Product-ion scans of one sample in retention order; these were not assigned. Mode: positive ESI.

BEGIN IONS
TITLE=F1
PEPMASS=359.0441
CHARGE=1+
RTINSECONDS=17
62.9822 8
80.9477 1
96.9219 1
132.0032 8
134.0190 3
138.0526 4
146.0187 4
160.0346 3
175.0453 2
178.0083 2
189.0613 3
199.9906 18
204.0245 13
226.0063 4
243.0339 1
255.0330 8
257.0486 7
269.0486 52
271.0654 2
283.0283 2
287.0593 15
301.0387 13
313.0382 2
315.0540 5
341.0320 1
359.0440 100
END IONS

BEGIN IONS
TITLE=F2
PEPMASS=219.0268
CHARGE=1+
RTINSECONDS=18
62.9820 3
80.9481 6
82.9451 100
85.0288 3
90.9767 26
98.9755 16
116.0708 2
116.9857 9
130.0499 5
146.0265 2
158.9970 3
159.0506 7
168.0195 2
171.8177 2
172.9521 3
174.0216 9
END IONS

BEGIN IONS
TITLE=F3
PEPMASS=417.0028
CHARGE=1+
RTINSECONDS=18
62.9821 4
80.9479 3
180.9043 3
199.9907 28
255.0332 11
269.0490 5
323.0214 7
337.0369 6
353.0311 2
359.0443 8
381.0258 100
END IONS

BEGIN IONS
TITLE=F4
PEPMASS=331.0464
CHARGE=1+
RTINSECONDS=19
56.9653 31
125.1074 14
128.0020 5
142.0174 6
144.0333 5
146.0125 4
156.0332 5
160.0282 5
164.0231 12
172.0282 5
181.0649 12
197.0592 6
199.0383 4
199.0757 24
200.0224 8
201.0547 9
217.0859 10
219.0660 4
225.0548 67
231.0661 6
243.0654 63
245.0451 5
251.0340 6
261.0758 15
269.0448 38
287.0552 100
305.0659 25
331.0497 71
END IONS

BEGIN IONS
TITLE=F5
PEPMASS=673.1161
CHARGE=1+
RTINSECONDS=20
132.0033 5
154.8661 4
173.0866 4
204.0252 6
315.0798 64
323.0212 5
337.0620 100
353.0356 4
381.0250 37
487.0215 4
673.1093 5
END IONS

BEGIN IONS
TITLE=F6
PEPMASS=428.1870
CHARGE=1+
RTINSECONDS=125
126.1278 100
127.1313 69
380.1846 4
428.1877 26
END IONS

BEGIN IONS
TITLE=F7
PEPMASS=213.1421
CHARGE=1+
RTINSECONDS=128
54.0156 3
55.9731 3
69.9706 3
78.0812 3
84.9597 5
111.0839 4
129.0478 20
131.0274 7
145.0427 33
179.1001 7
181.0654 4
195.1314 20
197.1109 13
213.1420 100
END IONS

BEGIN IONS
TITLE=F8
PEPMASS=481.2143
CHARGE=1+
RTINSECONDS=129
82.0653 4
124.1122 61
182.1540 100
375.1667 3
387.1946 16
423.1718 88
433.2091 3
481.2131 20
END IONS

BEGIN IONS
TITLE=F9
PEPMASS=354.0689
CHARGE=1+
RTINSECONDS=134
56.9652 8
61.9999 6
71.8988 7
224.0360 23
242.0462 97
243.0545 16
260.0575 23
267.0896 11
285.1018 34
303.1110 9
331.0536 16
349.0640 100
END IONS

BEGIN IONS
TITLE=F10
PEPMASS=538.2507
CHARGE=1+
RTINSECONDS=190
54.0586 2
75.0772 3
201.1456 3
366.3525 4
502.2330 13
520.2386 20
538.2512 100
END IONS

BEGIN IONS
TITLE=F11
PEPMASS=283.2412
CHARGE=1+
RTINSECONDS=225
51.9274 4
86.8741 6
107.0857 10
109.1009 7
119.0493 9
121.1013 10
145.1013 8
147.1173 7
159.1172 9
173.1316 6
175.1479 14
181.9029 6
189.1641 7
213.1643 11
283.2423 100
END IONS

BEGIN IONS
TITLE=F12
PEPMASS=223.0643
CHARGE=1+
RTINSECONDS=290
84.9599 100
110.1023 18
210.1435 20
223.0634 47
END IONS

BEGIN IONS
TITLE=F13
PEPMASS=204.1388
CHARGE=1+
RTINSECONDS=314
84.9599 20
103.1375 4
113.9638 35
131.9744 19
149.9849 5
173.8775 5
204.1383 100
END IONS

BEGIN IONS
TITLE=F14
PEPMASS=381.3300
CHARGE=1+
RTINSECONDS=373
67.0122 4
129.0478 15
145.0430 18
363.3209 7
381.3303 100
END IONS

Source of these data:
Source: Homo sapiens
Mass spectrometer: Q Exactive
Study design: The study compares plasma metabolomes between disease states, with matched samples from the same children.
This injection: extract: methanol-water 4:1; material: blood plasma; method: C18 reverse phase, positive mode, Q Exactive; clinical group: Kawasaki disease, acute illness
Title: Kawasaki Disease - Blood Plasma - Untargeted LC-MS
